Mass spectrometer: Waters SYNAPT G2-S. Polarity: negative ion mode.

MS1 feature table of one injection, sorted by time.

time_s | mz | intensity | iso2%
70 | 133.050 | 1.3e3 | -
70 | 154.050 | 1.2e3 | -
70 | 239.055 | 1.2e3 | -
70 | 220.062 | 8.6e2 | -
70 | 329.083 | 7.6e2 | -
70 | 256.079 | 6.1e2 | -
70 | 333.104 | 4.2e2 | -
75 | 248.052 | 5.8e3 | -
75 | 383.114 | 4.8e3 | -
75 | 369.135 | 4.3e3 | -
75 | 163.039 | 3.6e3 | -
75 | 306.092 | 2.4e3 | -
75 | 269.123 | 2.3e3 | -
75 | 270.034 | 2.0e3 | -
75 | 355.120 | 1.5e3 | -
75 | 291.104 | 1.4e3 | -
75 | 338.020 | 1.1e3 | -
75 | 130.051 | 8.9e2 | -
75 | 312.105 | 8.3e2 | -
75 | 174.076 | 6.9e2 | -
75 | 164.057 | 6.4e2 | -
75 | 240.085 | 6.4e2 | -
75 | 300.106 | 6.1e2 | -
75 | 287.074 | 5.2e2 | -
75 | 544.153 | 5.1e2 | -
75 | 274.069 | 2.9e2 | -
75 | 116.928 | 2.6e2 | -
78 | 186.076 | 1.2e3 | -
78 | 230.011 | 1.1e3 | -
78 | 313.136 | 6.6e2 | -
78 | 411.083 | 6.4e2 | -
78 | 267.096 | 5.6e2 | -
78 | 164.071 | 3.6e2 | -
78 | 302.031 | 3.2e2 | -
82 | 419.132 | 3.3e3 | -
82 | 361.102 | 2.6e3 | -
82 | 446.189 | 2.4e3 | -
82 | 103.040 | 2.3e3 | -
82 | 300.140 | 1.7e3 | -
82 | 229.069 | 1.6e3 | -
82 | 188.045 | 1.5e3 | -
82 | 242.099 | 1.5e3 | -
82 | 589.305 | 1.3e3 | -
82 | 171.027 | 1.2e3 | -
82 | 276.015 | 1.2e3 | -
82 | 288.050 | 1.1e3 | -
82 | 325.996 | 8.5e2 | -
82 | 258.179 | 7.8e2 | -
82 | 296.109 | 7.4e2 | -
82 | 326.118 | 6.9e2 | -
82 | 273.095 | 6.4e2 | -
82 | 566.187 | 6.3e2 | -
82 | 282.095 | 5.8e2 | -
82 | 186.021 | 5.5e2 | -
82 | 667.246 | 4.9e2 | -
82 | 607.256 | 4.7e2 | -
82 | 327.151 | 4.7e2 | -
82 | 298.124 | 3.4e2 | -
86 | 345.130 | 3.6e3 | -
86 | 309.139 | 3.3e3 | -
86 | 351.147 | 3.0e3 | -
86 | 504.219 | 2.7e3 | -
86 | 436.233 | 2.6e3 | -
86 | 572.205 | 2.5e3 | -
86 | 430.216 | 2.2e3 | -
86 | 657.291 | 1.4e3 | -
86 | 413.116 | 1.3e3 | -
86 | 315.098 | 1.2e3 | -
86 | 258.143 | 1.2e3 | -
86 | 498.202 | 1.1e3 | -
86 | 640.190 | 1.1e3 | -
86 | 324.100 | 8.1e2 | -
86 | 634.174 | 7.9e2 | -
86 | 284.110 | 7.0e2 | -
86 | 150.055 | 6.4e2 | -
86 | 549.086 | 5.9e2 | -
86 | 598.219 | 5.8e2 | -
86 | 650.148 | 5.7e2 | -
86 | 389.100 | 5.3e2 | -
86 | 565.059 | 4.3e2 | -
86 | 393.096 | 4.3e2 | -
86 | 172.061 | 3.8e2 | -
86 | 352.098 | 3.7e2 | -
86 | 294.095 | 3.4e2 | -
89 | 260.043 | 5.0e3 | -
89 | 445.209 | 2.9e3 | -
89 | 415.199 | 2.4e3 | -
89 | 334.046 | 2.3e3 | -
89 | 487.117 | 2.0e3 | -
89 | 266.060 | 1.7e3 | -
89 | 268.114 | 1.6e3 | -
89 | 355.180 | 1.2e3 | -
89 | 328.029 | 1.1e3 | -
89 | 445.146 | 9.8e2 | -
89 | 481.101 | 8.3e2 | -
89 | 115.040 | 8.2e2 | -
89 | 470.016 | 6.6e2 | -
89 | 279.992 | 6.2e2 | -
89 | 179.118 | 6.2e2 | -
89 | 215.138 | 5.9e2 | -
